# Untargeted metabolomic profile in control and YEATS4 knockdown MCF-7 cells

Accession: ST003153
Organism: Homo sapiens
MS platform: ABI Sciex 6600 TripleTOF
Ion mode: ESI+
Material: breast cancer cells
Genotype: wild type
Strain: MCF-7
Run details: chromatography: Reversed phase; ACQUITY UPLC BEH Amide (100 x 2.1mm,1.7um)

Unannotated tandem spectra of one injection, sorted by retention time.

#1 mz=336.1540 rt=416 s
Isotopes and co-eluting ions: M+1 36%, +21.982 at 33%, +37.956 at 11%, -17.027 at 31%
peakList <- data.frame(mz_array = c(74.0265, 84.0467, 87.0572, 96.0506, 104.1092, 126.0580, 133.0639, 138.0560, 168.0698, 181.0673),
  intensity_array = c(70, 741, 93, 70, 70, 999, 238, 156, 93, 93))

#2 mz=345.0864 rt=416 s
peakList <- data.frame(mz_array = c(97.0310, 112.0426, 136.0651, 148.0627, 173.0990, 176.0626, 219.1028, 229.0932, 230.0770, 247.1064),
  intensity_array = c(101, 251, 999, 127, 101, 127, 150, 101, 338, 450))

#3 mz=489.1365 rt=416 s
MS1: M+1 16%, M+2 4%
peakList <- data.frame(mz_array = c(184.0790, 226.0868, 264.0512, 280.1072, 360.0728, 378.0853, 489.1374),
  intensity_array = c(301, 50, 999, 42, 360, 138, 42))

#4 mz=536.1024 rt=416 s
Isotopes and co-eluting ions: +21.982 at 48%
peakList <- data.frame(mz_array = c(114.0674, 184.0809, 194.0395, 212.0501, 264.0535, 281.0606, 360.0754, 378.0853),
  intensity_array = c(32, 43, 46, 999, 154, 65, 89, 56))

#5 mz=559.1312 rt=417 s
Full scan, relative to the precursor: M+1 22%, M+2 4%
peakList <- data.frame(mz_array = c(136.0651, 348.0884),
  intensity_array = c(339, 999))

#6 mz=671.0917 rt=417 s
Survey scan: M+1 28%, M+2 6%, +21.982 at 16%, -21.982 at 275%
peakList <- data.frame(mz_array = c(136.0701, 347.0351, 348.0858),
  intensity_array = c(60, 999, 644))

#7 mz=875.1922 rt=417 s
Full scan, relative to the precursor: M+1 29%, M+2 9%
peakList <- data.frame(mz_array = c(347.0430, 524.0761, 542.0972, 664.1471),
  intensity_array = c(93, 106, 177, 999))

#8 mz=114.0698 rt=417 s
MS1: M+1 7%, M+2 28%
peakList <- data.frame(mz_array = c(41.0396, 42.0350, 43.0340, 43.9218, 44.0504, 45.9119, 52.9208, 69.0749, 86.0765, 114.0689),
  intensity_array = c(60, 60, 60, 51, 999, 51, 60, 60, 60, 119))

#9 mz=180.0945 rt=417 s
peakList <- data.frame(mz_array = c(95.0642, 107.0245, 110.0788, 135.0736, 138.0692, 151.0636, 152.0602, 163.0664, 165.0681, 180.0948),
  intensity_array = c(251, 341, 200, 999, 345, 251, 345, 200, 200, 251))

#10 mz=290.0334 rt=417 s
peakList <- data.frame(mz_array = c(44.0504, 70.0677, 90.0566, 114.0734, 157.9724, 182.9672, 183.9475, 200.9817, 201.9632, 254.0092),
  intensity_array = c(999, 118, 716, 296, 178, 740, 355, 296, 237, 237))

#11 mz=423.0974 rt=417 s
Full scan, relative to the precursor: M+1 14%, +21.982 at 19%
peakList <- data.frame(mz_array = c(90.0579, 97.0296, 98.0345, 112.0531, 113.0386, 114.0689, 132.0785, 194.0396, 195.0196, 212.0523),
  intensity_array = c(146, 773, 88, 31, 38, 118, 38, 49, 75, 999))

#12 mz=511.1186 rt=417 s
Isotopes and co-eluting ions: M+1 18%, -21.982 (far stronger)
peakList <- data.frame(mz_array = c(86.0987, 206.0581, 212.0523, 226.0933, 226.9605, 328.0441, 340.9984, 400.0689, 452.0423, 511.1242),
  intensity_array = c(309, 625, 489, 320, 999, 569, 401, 256, 801, 964))

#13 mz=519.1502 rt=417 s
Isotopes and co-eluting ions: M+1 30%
peakList <- data.frame(mz_array = c(76.0216, 130.0545, 162.0289, 179.0533, 195.0118, 206.0641, 212.0482, 233.0669, 308.1053, 347.0327),
  intensity_array = c(43, 43, 71, 447, 43, 43, 422, 140, 999, 108))

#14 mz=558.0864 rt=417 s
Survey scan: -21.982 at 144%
peakList <- data.frame(mz_array = c(136.0521, 162.9892, 179.0590, 194.0513, 212.0502, 216.0225, 216.1382, 234.0269, 308.1053, 347.0432),
  intensity_array = c(501, 68, 102, 34, 68, 999, 34, 377, 136, 170))

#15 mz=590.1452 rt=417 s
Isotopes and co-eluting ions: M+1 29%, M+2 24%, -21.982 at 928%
peakList <- data.frame(mz_array = c(124.8492, 136.0587, 216.0225, 317.0299, 426.9981, 428.0181, 443.0872, 461.0930, 572.1348, 590.1409),
  intensity_array = c(40, 81, 101, 60, 101, 177, 222, 250, 461, 999))

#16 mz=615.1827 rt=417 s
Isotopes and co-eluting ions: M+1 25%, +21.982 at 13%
peakList <- data.frame(mz_array = c(112.0546, 324.0751),
  intensity_array = c(999, 333))

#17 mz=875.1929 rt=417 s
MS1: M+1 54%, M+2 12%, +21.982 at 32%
peakList <- data.frame(mz_array = c(112.0516, 136.0652, 232.0896, 324.0751, 524.0796, 542.1040, 664.1438),
  intensity_array = c(594, 37, 37, 209, 104, 238, 999))

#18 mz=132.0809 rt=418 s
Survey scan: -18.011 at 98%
peakList <- data.frame(mz_array = c(43.0313, 44.0523, 62.9282, 68.0520, 69.0749, 70.0889, 75.9763, 86.0674, 90.0539, 114.0704),
  intensity_array = c(199, 999, 100, 249, 100, 100, 100, 150, 199, 100))

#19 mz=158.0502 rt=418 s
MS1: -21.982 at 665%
peakList <- data.frame(mz_array = c(41.0396, 55.0415, 56.0481, 70.0642, 83.0628, 84.0816, 93.0484, 110.0744, 111.0823, 112.0739),
  intensity_array = c(666, 333, 333, 666, 999, 666, 666, 999, 666, 666))

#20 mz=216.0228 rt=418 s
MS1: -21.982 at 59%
peakList <- data.frame(mz_array = c(43.0599, 44.0523, 56.0502, 69.1029, 72.0807, 82.0514, 83.0679, 101.0349, 110.0641, 123.0639),
  intensity_array = c(500, 999, 500, 500, 999, 500, 500, 500, 500, 500))

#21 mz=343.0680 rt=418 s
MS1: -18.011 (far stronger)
peakList <- data.frame(mz_array = c(72.0807, 84.0468, 88.0434, 97.0296, 98.0359, 102.0602, 114.0419, 130.0545, 132.0801, 148.0662),
  intensity_array = c(482, 316, 538, 785, 999, 230, 94, 537, 137, 240))

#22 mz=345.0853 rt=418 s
peakList <- data.frame(mz_array = c(98.0359, 112.0427, 136.0668, 148.0662, 176.0627, 190.0820, 219.1070, 229.0912, 230.0750, 247.0999),
  intensity_array = c(109, 140, 999, 190, 142, 109, 168, 109, 635, 676))

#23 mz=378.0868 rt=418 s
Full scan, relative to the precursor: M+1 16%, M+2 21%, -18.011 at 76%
peakList <- data.frame(mz_array = c(71.0724, 86.1026, 135.0850, 136.0619, 166.0771, 179.1192, 184.0810, 214.1778, 247.1043, 264.0514),
  intensity_array = c(64, 64, 64, 252, 127, 64, 999, 64, 159, 635))

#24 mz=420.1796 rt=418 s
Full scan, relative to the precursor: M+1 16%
peakList <- data.frame(mz_array = c(70.0677, 86.0974, 97.0338, 104.1106, 113.0237, 116.0740, 123.0576, 125.0062, 184.0810, 258.1178),
  intensity_array = c(76, 76, 61, 898, 30, 196, 30, 45, 87, 999))

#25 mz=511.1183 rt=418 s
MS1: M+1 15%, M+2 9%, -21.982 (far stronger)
peakList <- data.frame(mz_array = c(86.0974, 134.0352, 206.0581, 226.9542, 328.0441, 340.9880, 382.0583, 400.0633, 452.0423, 511.1178),
  intensity_array = c(203, 180, 373, 927, 269, 216, 222, 188, 999, 696))

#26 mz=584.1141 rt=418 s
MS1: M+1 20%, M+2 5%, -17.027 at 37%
peakList <- data.frame(mz_array = c(97.0310, 227.0770, 274.9846, 292.9935, 307.0431, 405.0258),
  intensity_array = c(999, 45, 98, 68, 96, 488))

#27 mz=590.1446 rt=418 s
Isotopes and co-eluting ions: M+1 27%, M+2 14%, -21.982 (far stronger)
peakList <- data.frame(mz_array = c(97.0310, 227.0749, 292.9935, 307.0480, 405.0287, 427.0039, 428.0123, 443.0813, 461.0991, 572.1348),
  intensity_array = c(999, 100, 166, 133, 625, 608, 663, 209, 332, 650))

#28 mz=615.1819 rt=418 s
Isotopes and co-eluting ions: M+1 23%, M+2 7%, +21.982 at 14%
peakList <- data.frame(mz_array = c(112.0531, 324.0726),
  intensity_array = c(999, 383))

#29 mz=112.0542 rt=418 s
peakList <- data.frame(mz_array = c(40.0686, 42.0369, 43.0285, 58.9961, 67.0356, 68.0184, 69.0480, 70.0407, 94.0435, 95.0273),
  intensity_array = c(123, 144, 123, 144, 144, 144, 431, 287, 287, 999))

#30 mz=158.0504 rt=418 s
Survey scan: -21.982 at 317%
peakList <- data.frame(mz_array = c(42.0350, 44.0532, 68.0532, 70.0642, 72.0795, 83.0577, 85.0665, 93.0444, 98.9761, 110.0745),
  intensity_array = c(333, 333, 333, 999, 333, 666, 999, 666, 666, 999))

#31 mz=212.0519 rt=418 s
peakList <- data.frame(mz_array = c(43.0295, 44.0514, 80.9755, 87.0586, 90.0580, 98.0012, 114.0690, 115.0513, 123.0000, 123.9824),
  intensity_array = c(101, 999, 30, 94, 354, 34, 332, 39, 366, 569))

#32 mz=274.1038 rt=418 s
peakList <- data.frame(mz_array = c(44.0504, 56.0513, 84.0494, 90.0566, 99.0572, 121.0316, 123.0047, 123.9839, 151.0464, 184.0773),
  intensity_array = c(276, 276, 368, 276, 276, 999, 276, 368, 460, 276))

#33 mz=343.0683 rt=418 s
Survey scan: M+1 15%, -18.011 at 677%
peakList <- data.frame(mz_array = c(70.0678, 72.0819, 97.0325, 98.0332, 113.0357, 114.0450, 132.0818, 222.0104),
  intensity_array = c(43, 999, 803, 821, 58, 43, 125, 43))

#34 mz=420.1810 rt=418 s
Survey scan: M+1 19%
peakList <- data.frame(mz_array = c(70.0666, 97.0297, 98.0374, 104.1093, 116.0725, 148.0646, 184.0811, 199.0440, 258.1180),
  intensity_array = c(47, 185, 92, 999, 188, 47, 47, 35, 901))

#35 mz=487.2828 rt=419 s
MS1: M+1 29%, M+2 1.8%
peakList <- data.frame(mz_array = c(104.1093, 129.1027, 237.1462, 243.0519, 258.1248, 326.1964, 398.2329, 416.2350, 470.2551, 487.2780),
  intensity_array = c(20, 27, 20, 20, 56, 47, 27, 117, 41, 999))

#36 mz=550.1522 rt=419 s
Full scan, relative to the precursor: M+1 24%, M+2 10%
peakList <- data.frame(mz_array = c(177.0395, 231.0547, 243.0541, 245.0652, 271.0280, 306.0861, 421.1034, 475.1041, 487.2811, 550.1508),
  intensity_array = c(999, 440, 270, 169, 109, 166, 593, 242, 111, 168))

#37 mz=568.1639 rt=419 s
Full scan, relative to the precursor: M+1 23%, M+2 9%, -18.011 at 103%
peakList <- data.frame(mz_array = c(177.0376, 211.0794, 231.0525, 243.0519, 245.0674, 271.0280, 306.0886, 421.1034, 475.1133, 550.1475),
  intensity_array = c(999, 102, 293, 212, 89, 71, 225, 966, 289, 545))

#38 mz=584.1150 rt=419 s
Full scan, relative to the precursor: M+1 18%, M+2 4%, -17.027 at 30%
peakList <- data.frame(mz_array = c(97.0311, 227.0729, 274.9802, 292.9937, 307.0433, 405.0262),
  intensity_array = c(999, 52, 97, 84, 68, 565))

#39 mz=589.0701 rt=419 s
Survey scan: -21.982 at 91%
peakList <- data.frame(mz_array = c(97.0311, 200.9401, 249.0524, 296.9691, 307.0457, 329.0327, 347.0330, 383.9977, 405.0233, 427.0130),
  intensity_array = c(103, 51, 47, 44, 32, 59, 40, 31, 136, 999))

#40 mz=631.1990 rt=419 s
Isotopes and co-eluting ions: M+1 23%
peakList <- data.frame(mz_array = c(327.0930),
  intensity_array = c(999))

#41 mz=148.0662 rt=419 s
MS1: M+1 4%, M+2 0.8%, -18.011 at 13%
peakList <- data.frame(mz_array = c(41.0387, 56.0513, 57.0532, 74.0072, 84.0456, 85.0522, 92.0588, 102.0589, 106.9069),
  intensity_array = c(80, 223, 48, 80, 999, 207, 32, 32, 32))

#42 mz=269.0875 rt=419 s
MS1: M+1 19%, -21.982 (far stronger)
peakList <- data.frame(mz_array = c(48.0288, 56.0513, 58.0661, 70.0007, 75.9016, 83.0577, 84.0481, 85.0496, 86.0323, 137.0688),
  intensity_array = c(250, 500, 250, 250, 250, 250, 999, 250, 500, 500))

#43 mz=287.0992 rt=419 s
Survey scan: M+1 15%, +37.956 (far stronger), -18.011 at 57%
peakList <- data.frame(mz_array = c(67.0391, 84.0456, 88.0422, 102.0561, 129.0724, 130.0562, 136.0407, 153.0671, 185.0625, 195.0865),
  intensity_array = c(200, 799, 799, 599, 599, 599, 999, 599, 400, 400))

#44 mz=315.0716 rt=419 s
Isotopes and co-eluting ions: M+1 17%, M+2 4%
peakList <- data.frame(mz_array = c(46.0663, 54.0679, 69.0340, 70.0678, 75.0580, 96.0466, 97.0325, 114.0585, 182.0503, 257.0850),
  intensity_array = c(38, 38, 38, 112, 38, 110, 999, 76, 57, 57))

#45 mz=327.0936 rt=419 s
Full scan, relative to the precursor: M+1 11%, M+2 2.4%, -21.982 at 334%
peakList <- data.frame(mz_array = c(94.0285, 97.0311, 98.0346, 98.9873, 136.0653, 152.0360, 170.0471, 180.0365, 198.0480, 327.0956),
  intensity_array = c(80, 209, 100, 269, 247, 416, 271, 264, 999, 283))

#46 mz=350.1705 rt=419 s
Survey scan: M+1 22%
peakList <- data.frame(mz_array = c(46.0653, 84.0468, 88.0422, 102.0589, 130.0530, 136.0670, 137.0688, 138.0693, 148.0646, 158.0502),
  intensity_array = c(687, 482, 418, 288, 867, 999, 246, 110, 892, 277))

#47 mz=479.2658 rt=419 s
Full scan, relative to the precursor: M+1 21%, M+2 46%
peakList <- data.frame(mz_array = c(130.0498, 136.0653, 148.0612, 175.1280, 204.0940, 259.1418, 276.1770, 279.1511, 359.2071, 479.2639),
  intensity_array = c(37, 62, 62, 37, 50, 70, 646, 37, 37, 999))

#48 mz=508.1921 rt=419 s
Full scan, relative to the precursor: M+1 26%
peakList <- data.frame(mz_array = c(130.0514, 156.0688, 173.0955, 179.0497, 184.0659, 232.0833, 233.0714, 308.1006, 361.1328, 479.2701),
  intensity_array = c(64, 367, 999, 64, 85, 106, 157, 142, 209, 165))

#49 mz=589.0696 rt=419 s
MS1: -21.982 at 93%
peakList <- data.frame(mz_array = c(200.9401, 296.9643, 329.0251, 427.0072),
  intensity_array = c(34, 30, 37, 999))

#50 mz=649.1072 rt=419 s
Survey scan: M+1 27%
peakList <- data.frame(mz_array = c(97.0311, 136.0653, 150.0721, 213.0257, 227.0708, 274.1046, 325.0578, 329.0327, 348.0914, 427.0043),
  intensity_array = c(903, 61, 61, 122, 61, 61, 537, 91, 152, 999))

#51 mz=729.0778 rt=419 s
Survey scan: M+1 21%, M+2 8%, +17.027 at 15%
peakList <- data.frame(mz_array = c(97.0311, 177.0039, 213.0277, 227.0772, 274.9848, 292.9890, 307.0384, 325.0527, 405.0262, 729.0757),
  intensity_array = c(999, 41, 125, 62, 62, 121, 82, 435, 687, 82))

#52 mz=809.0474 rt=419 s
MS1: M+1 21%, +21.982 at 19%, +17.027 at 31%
peakList <- data.frame(mz_array = c(84.0752, 97.0297, 274.9825, 292.9937, 307.0433, 325.0679, 405.0233, 484.9850, 501.0551, 729.3755),
  intensity_array = c(35, 219, 104, 69, 104, 69, 999, 138, 104, 69))

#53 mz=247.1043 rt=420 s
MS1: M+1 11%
peakList <- data.frame(mz_array = c(84.0469, 119.0392, 136.0670, 148.0663),
  intensity_array = c(34, 32, 999, 65))

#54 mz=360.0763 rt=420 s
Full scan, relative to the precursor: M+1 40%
peakList <- data.frame(mz_array = c(70.0654, 94.0408, 97.0311, 109.0521, 136.0670, 148.0680, 181.1016, 184.0830, 185.0988, 245.1246),
  intensity_array = c(232, 60, 121, 60, 999, 121, 91, 91, 91, 91))

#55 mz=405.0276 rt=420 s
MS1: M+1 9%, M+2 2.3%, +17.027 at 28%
peakList <- data.frame(mz_array = c(97.0311),
  intensity_array = c(999))

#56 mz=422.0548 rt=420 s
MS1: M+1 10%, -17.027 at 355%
peakList <- data.frame(mz_array = c(97.0311, 113.0372, 227.0751),
  intensity_array = c(999, 34, 36))

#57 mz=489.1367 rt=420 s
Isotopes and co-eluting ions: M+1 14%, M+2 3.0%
peakList <- data.frame(mz_array = c(97.0311, 184.0792, 226.0872, 264.0493, 280.1076, 360.0786, 378.0858),
  intensity_array = c(46, 301, 38, 999, 34, 351, 134))

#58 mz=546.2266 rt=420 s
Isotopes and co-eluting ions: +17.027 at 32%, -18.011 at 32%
peakList <- data.frame(mz_array = c(126.0613, 138.0594, 184.0811, 204.0940, 226.0829, 264.0539, 280.1053, 360.0813, 378.0995, 489.1318),
  intensity_array = c(226, 136, 461, 630, 136, 999, 136, 719, 181, 136))

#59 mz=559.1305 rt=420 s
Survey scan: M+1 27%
peakList <- data.frame(mz_array = c(136.0653, 180.0987, 348.0862),
  intensity_array = c(252, 279, 999))

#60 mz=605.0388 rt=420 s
peakList <- data.frame(mz_array = c(138.0611, 180.0968, 186.0848, 204.0960, 216.9015, 312.9273, 348.0810, 363.0127, 442.9752, 605.0411),
  intensity_array = c(107, 559, 107, 211, 107, 107, 273, 107, 999, 201))
